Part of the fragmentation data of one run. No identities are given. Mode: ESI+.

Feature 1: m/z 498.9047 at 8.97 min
90.978[32]
101.028[27]
158.967[81]
159.969[47]
184.889[22]
226.955[100]
269.305[32]
291.190[25]
294.939[50]
362.934[56]
365.892[29]
366.235[22]
384.191[37]
396.216[42]
426.188[30]
430.910[22]
434.897[26]
464.289[24]
465.229[29]
466.333[26]
481.396[24]
495.566[41]
495.860[34]
496.818[31]
497.182[33]
497.230[25]
497.324[39]
497.399[27]

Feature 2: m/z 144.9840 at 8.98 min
94.111[1]
97.069[1]
103.956[13]
104.958[2]
121.968[78]
122.128[1]
122.967[1]
123.950[1]
123.965[3]
131.130[1]
131.963[32]
132.964[2]
133.962[1]
144.983[100]

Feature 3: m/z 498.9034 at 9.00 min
158.965[19]
161.056[10]
186.128[14]
226.952[100]
227.136[6]
228.019[6]
264.030[4]
294.958[4]
296.125[8]
320.861[9]
321.214[7]
352.103[8]
355.280[5]
362.929[39]
365.222[10]
413.336[12]
429.296[5]
430.902[9]
431.922[8]
442.304[7]
451.027[7]
459.311[9]
496.330[4]
496.485[9]
496.563[12]
496.849[11]
497.230[6]
497.373[31]

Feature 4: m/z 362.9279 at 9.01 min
90.979[24]
158.961[45]
160.200[5]
208.072[9]
215.881[4]
226.953[100]
227.977[12]
228.235[7]
246.225[8]
275.979[9]
279.828[12]
294.944[10]
296.855[7]
307.164[9]
360.657[4]
361.175[9]
361.228[8]
361.361[4]

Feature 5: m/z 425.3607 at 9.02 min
90.977[46]
152.158[38]
177.162[31]
200.929[38]
226.959[76]
242.855[38]
275.962[19]
351.345[24]
357.300[32]
385.154[22]
394.364[40]
409.342[34]
423.202[19]
423.247[26]
423.333[32]
425.361[100]

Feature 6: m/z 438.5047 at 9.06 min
96.922[3]
149.129[1]
158.971[4]
214.253[5]
215.180[4]
216.918[5]
226.950[4]
232.910[4]
233.144[4]
256.304[3]
270.319[5]
296.324[2]
298.352[7]
341.283[3]
346.761[4]
357.148[4]
379.167[3]
416.934[2]
434.304[2]
438.503[100]

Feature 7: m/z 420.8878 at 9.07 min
85.107[51]
90.980[100]
107.090[49]
135.012[51]
149.020[30]
149.131[58]
198.965[40]
207.167[49]
216.923[70]
216.947[49]
217.927[40]
218.007[31]
218.927[88]
226.947[78]
267.070[40]
278.216[38]
286.068[34]
294.938[33]
315.311[50]
333.315[45]
334.126[27]
352.899[36]
353.082[33]
353.902[28]
376.315[39]
393.352[36]
419.261[36]
419.298[28]

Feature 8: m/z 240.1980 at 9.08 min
95.085[8]
125.102[8]
152.111[11]
159.071[4]
169.980[10]
181.157[9]
181.820[3]
240.196[100]

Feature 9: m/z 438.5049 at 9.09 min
213.961[4]
214.258[5]
216.923[4]
228.277[4]
242.289[5]
242.929[5]
256.301[4]
268.300[5]
270.308[6]
271.321[4]
296.313[5]
298.338[6]
312.823[6]
315.126[5]
324.372[5]
329.135[6]
335.166[6]
337.853[6]
349.129[4]
365.740[7]
371.164[3]
376.312[4]
394.396[4]
397.179[6]
410.384[5]
422.392[4]
436.455[5]
438.504[100]

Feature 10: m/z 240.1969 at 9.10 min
90.975[16]
108.085[7]
115.008[5]
125.097[8]
158.964[5]
163.151[10]
181.158[24]
198.224[8]
200.188[4]
204.053[5]
222.190[8]
240.195[100]

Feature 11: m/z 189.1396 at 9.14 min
80.949[9]
88.038[5]
88.879[12]
91.055[6]
106.902[6]
147.930[13]
149.125[19]
149.927[7]
162.938[8]
189.140[100]

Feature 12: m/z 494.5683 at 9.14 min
162.199[4]
215.256[6]
216.920[6]
226.959[9]
234.904[6]
242.282[5]
243.134[3]
270.319[5]
271.321[6]
298.344[6]
389.035[6]
412.378[6]
437.224[5]
452.369[4]
460.203[4]
463.277[5]
492.316[3]
492.365[4]
492.749[4]
492.846[7]
494.566[100]

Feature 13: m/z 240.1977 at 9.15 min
83.083[15]
90.976[16]
95.081[11]
97.104[10]
123.118[12]
125.100[13]
128.109[10]
158.966[7]
181.157[10]
182.161[12]
182.190[12]
216.048[12]
240.196[100]

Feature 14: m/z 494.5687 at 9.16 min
90.984[5]
158.961[4]
185.893[3]
217.097[4]
217.199[3]
240.263[4]
252.894[5]
267.151[4]
270.315[5]
271.321[6]
272.331[4]
296.324[3]
298.348[6]
300.356[3]
307.343[4]
360.907[4]
451.357[5]
452.358[4]
455.328[4]
456.122[5]
471.371[3]
473.321[5]
477.009[3]
491.359[3]
491.531[4]
492.315[3]
492.361[3]
494.566[100]

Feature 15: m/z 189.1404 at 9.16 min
82.945[17]
106.040[5]
121.970[18]
147.932[14]
148.935[12]
149.119[20]
149.932[15]
175.141[19]
189.138[100]

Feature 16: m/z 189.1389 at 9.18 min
106.903[9]
107.967[7]
136.880[7]
148.952[9]
149.122[17]
167.940[7]
189.140[100]

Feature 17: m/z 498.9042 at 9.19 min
133.088[7]
157.986[7]
158.963[30]
180.117[7]
184.889[8]
226.951[100]
227.956[9]
268.173[7]
269.298[8]
273.183[6]
281.812[7]
294.935[7]
295.961[7]
297.074[6]
302.211[6]
362.281[6]
362.924[30]
363.938[6]
395.095[7]
430.915[13]
460.344[6]
461.326[6]
495.563[16]
496.572[15]
496.724[5]
497.322[7]
497.350[16]
497.394[7]

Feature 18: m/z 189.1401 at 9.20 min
147.930[9]
149.123[21]
149.930[11]
160.117[8]
172.112[7]
174.127[10]
189.140[100]

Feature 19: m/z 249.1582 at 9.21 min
234.114[76]
249.158[100]

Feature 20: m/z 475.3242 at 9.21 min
90.975[25]
129.990[19]
135.002[24]
184.889[35]
200.952[43]
218.121[32]
248.877[14]
336.936[27]
337.104[9]
406.331[52]
407.344[23]
413.352[8]
413.943[15]
415.418[12]
431.360[17]
436.243[16]
455.416[19]
473.212[10]
473.319[18]
473.360[24]
473.459[18]
475.324[100]

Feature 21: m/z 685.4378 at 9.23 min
81.033[20]
151.135[18]
216.923[35]
218.924[26]
265.958[18]
292.131[17]
336.925[17]
387.250[19]
410.774[18]
435.220[18]
457.346[19]
475.874[18]
547.430[17]
558.319[20]
602.421[17]
617.421[18]
617.476[17]
629.317[19]
663.596[22]
666.691[20]
666.897[27]
671.468[19]
681.806[18]
682.633[29]
682.929[23]
683.431[24]
683.508[28]
685.431[100]

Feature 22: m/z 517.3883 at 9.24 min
90.975[16]
123.117[12]
158.961[14]
216.929[10]
224.880[16]
226.954[19]
233.114[35]
233.150[14]
234.118[16]
235.131[13]
240.244[11]
246.031[13]
259.128[14]
288.895[14]
333.947[16]
383.180[13]
392.240[11]
394.878[10]
441.793[13]
447.909[17]
449.127[13]
451.390[11]
485.346[12]
504.499[14]
514.563[14]
515.544[11]
515.849[11]
517.383[100]

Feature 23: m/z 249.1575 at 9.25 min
147.113[18]
208.173[22]
249.156[100]

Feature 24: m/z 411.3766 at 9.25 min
90.975[52]
129.086[45]
150.130[53]
167.177[40]
196.170[44]
240.241[35]
252.239[44]
265.231[38]
274.892[45]
277.214[43]
283.237[35]
292.257[46]
304.252[40]
330.262[41]
331.290[38]
338.340[47]
339.337[48]
348.326[60]
351.349[35]
366.311[48]
367.362[40]
375.355[44]
376.323[82]
377.326[69]
393.332[82]
409.191[60]
409.376[56]
411.376[100]

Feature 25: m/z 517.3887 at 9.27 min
123.064[27]
147.075[22]
158.966[35]
226.953[30]
231.054[29]
233.116[100]
234.114[29]
235.121[24]
265.964[22]
283.927[34]
294.934[27]
312.858[19]
313.013[25]
376.323[22]
378.883[26]
381.297[22]
393.301[33]
407.312[24]
445.275[31]
459.391[25]
497.753[36]
514.527[20]
514.540[29]
515.301[24]
515.343[31]
515.353[30]
515.370[36]
515.526[44]

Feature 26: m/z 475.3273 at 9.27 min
90.975[40]
127.086[43]
200.954[33]
205.077[44]
205.123[9]
226.949[45]
270.845[41]
270.973[13]
271.920[35]
273.077[39]
291.886[36]
302.286[53]
336.859[56]
360.317[10]
404.906[52]
406.333[44]
415.272[33]
427.873[25]
428.841[24]
434.344[33]
437.402[30]
458.317[26]
459.318[38]
472.316[30]
472.679[36]
473.350[42]
475.321[100]

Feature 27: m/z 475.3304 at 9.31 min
159.966[26]
200.957[6]
216.926[23]
226.950[15]
227.961[18]
255.215[24]
333.151[27]
338.955[24]
340.147[23]
353.268[25]
360.317[15]
406.325[20]
407.334[39]
409.138[20]
410.274[17]
415.321[17]
432.348[22]
433.337[30]
435.278[20]
472.312[24]
472.753[19]
473.357[37]
475.324[100]

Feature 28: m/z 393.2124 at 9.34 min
90.979[9]
145.102[11]
158.963[5]
197.975[13]
226.953[15]
252.232[2]
255.937[15]
290.101[12]
300.966[7]
311.125[10]
323.172[9]
350.286[11]
393.210[100]

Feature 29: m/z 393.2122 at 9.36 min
158.965[21]
186.128[15]
226.917[15]
304.276[2]
333.358[16]
374.265[13]
391.189[12]
393.213[100]

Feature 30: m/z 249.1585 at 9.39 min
80.953[15]
123.945[12]
150.122[12]
249.158[100]

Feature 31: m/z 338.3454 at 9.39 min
97.098[68]
107.083[63]
122.104[100]
125.095[63]
135.005[95]
136.121[85]
150.127[55]
170.152[80]
200.960[93]
209.188[78]
255.985[38]
303.326[72]
321.335[80]
322.128[47]
336.180[77]

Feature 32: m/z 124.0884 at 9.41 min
82.871[4]
105.953[18]
121.963[25]
124.087[100]

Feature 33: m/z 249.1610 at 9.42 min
150.122[100]

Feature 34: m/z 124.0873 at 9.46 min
75.063[11]
82.027[15]
105.955[26]
124.089[100]

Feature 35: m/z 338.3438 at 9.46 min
97.098[78]
100.078[61]
101.100[100]
150.129[62]
150.146[28]
184.892[57]
203.059[29]
223.164[61]
227.231[67]
265.260[58]
270.132[49]
281.127[75]
323.175[48]
334.692[16]

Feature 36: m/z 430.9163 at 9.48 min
87.915[13]
90.978[26]
158.966[78]
159.966[16]
161.136[5]
183.137[10]
201.090[13]
221.783[16]
226.952[100]
227.009[3]
227.156[5]
227.255[6]
227.961[12]
229.945[12]
243.894[7]
246.847[8]
294.941[33]
295.092[11]
355.175[13]
362.918[20]
379.193[15]
427.886[4]
429.314[10]
429.390[11]

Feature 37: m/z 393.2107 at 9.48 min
90.975[15]
109.105[16]
120.995[17]
129.985[17]
147.113[16]
148.968[12]
158.973[6]
167.027[16]
226.953[13]
259.926[12]
323.243[14]
348.288[13]
348.337[15]
391.216[15]
393.209[100]

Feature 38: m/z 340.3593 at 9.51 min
88.077[9]
170.201[1]
172.172[11]
177.133[8]
203.990[7]
240.235[9]
256.256[9]
256.894[11]
268.258[8]
304.294[6]
323.258[11]
338.099[9]
338.337[15]
338.805[6]
340.357[100]

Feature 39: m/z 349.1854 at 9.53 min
112.126[3]
119.084[5]
156.138[3]
170.152[3]
224.209[4]
230.070[3]
292.135[4]
304.252[3]
334.340[4]
338.403[5]
347.061[1]
347.139[3]
347.184[5]
349.184[100]

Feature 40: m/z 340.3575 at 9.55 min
97.065[29]
121.103[14]
135.002[19]
184.884[22]
270.987[24]
283.234[11]
295.099[13]
338.341[14]
340.359[100]

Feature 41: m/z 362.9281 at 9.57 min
90.977[24]
92.980[12]
115.908[9]
158.964[54]
197.972[7]
226.952[100]
227.052[2]
227.271[4]
227.946[5]
227.963[11]
230.064[6]
231.854[6]
240.056[9]
246.753[6]
294.943[7]
357.919[3]
358.092[3]
360.771[6]
361.249[6]
362.925[2]

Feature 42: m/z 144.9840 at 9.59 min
79.062[1]
103.958[13]
105.952[1]
121.967[69]
122.971[2]
123.967[4]
131.962[31]
132.959[2]
133.962[1]
144.983[100]

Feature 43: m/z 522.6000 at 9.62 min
143.072[9]
216.923[6]
217.111[8]
226.941[10]
239.184[10]
250.891[7]
254.244[10]
270.247[5]
270.309[8]
271.314[7]
272.208[12]
296.322[8]
298.345[24]
299.329[5]
317.197[8]
345.250[6]
352.906[7]
386.859[7]
419.938[6]
438.341[7]
481.326[7]
519.830[9]
520.084[5]
520.375[11]
520.414[8]
520.464[9]
520.578[6]
522.595[100]

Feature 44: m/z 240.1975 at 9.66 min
90.979[12]
107.003[7]
125.095[10]
151.077[11]
152.108[10]
181.158[25]
183.174[9]
210.112[11]
240.195[100]

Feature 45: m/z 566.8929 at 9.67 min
90.975[19]
133.977[16]
150.124[15]
158.963[53]
216.938[15]
226.953[100]
228.135[14]
228.948[17]
294.948[15]
298.348[15]
311.350[14]
312.332[19]
326.381[17]
355.111[14]
362.927[52]
387.912[13]
420.887[14]
430.916[52]
459.830[16]
498.908[16]
519.262[14]
527.430[13]
546.541[14]
550.559[16]
564.406[14]
564.439[13]
564.617[19]
565.144[15]

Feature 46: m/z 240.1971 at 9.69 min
95.085[12]
124.113[9]
174.016[7]
181.163[10]
182.166[11]
183.161[11]
217.038[9]
240.196[100]

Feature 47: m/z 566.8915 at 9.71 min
90.978[17]
158.962[38]
192.111[14]
226.951[100]
227.955[10]
244.131[16]
260.887[13]
294.316[9]
294.940[22]
295.936[9]
297.338[10]
309.271[10]
324.823[9]
362.928[40]
370.877[11]
429.341[13]
429.861[9]
430.917[32]
431.922[13]
498.900[12]
500.377[11]
509.423[10]
532.383[9]
546.532[14]
550.485[14]
564.568[10]
564.604[23]
564.677[11]

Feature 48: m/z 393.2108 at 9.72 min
190.907[9]
191.056[11]
226.956[9]
326.997[8]
393.210[100]

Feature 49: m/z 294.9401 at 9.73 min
90.977[78]
91.028[6]
135.118[18]
143.115[19]
154.152[9]
158.966[33]
159.964[14]
209.960[12]
221.123[13]
226.953[100]
227.964[18]
229.165[9]
259.176[20]
271.065[11]
281.117[14]
293.170[12]

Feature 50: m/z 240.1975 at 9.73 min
123.120[10]
125.097[12]
125.133[11]
128.109[10]
152.110[12]
169.086[13]
172.060[8]
181.161[8]
187.995[1]
222.908[7]
228.030[11]
240.197[100]

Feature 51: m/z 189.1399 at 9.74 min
80.947[8]
134.095[10]
147.930[10]
148.968[8]
149.937[7]
161.113[9]
167.975[10]
189.140[100]

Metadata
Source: Homo sapiens
Mass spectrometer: maXis
Sample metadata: extract: ethanol-water (1:1); time: 4 months after first collection (Time2); material: phone surface swab; method: maXis Impact, ESI positive
Dataset: Trace detection 10 volunteers 4 months later Time2
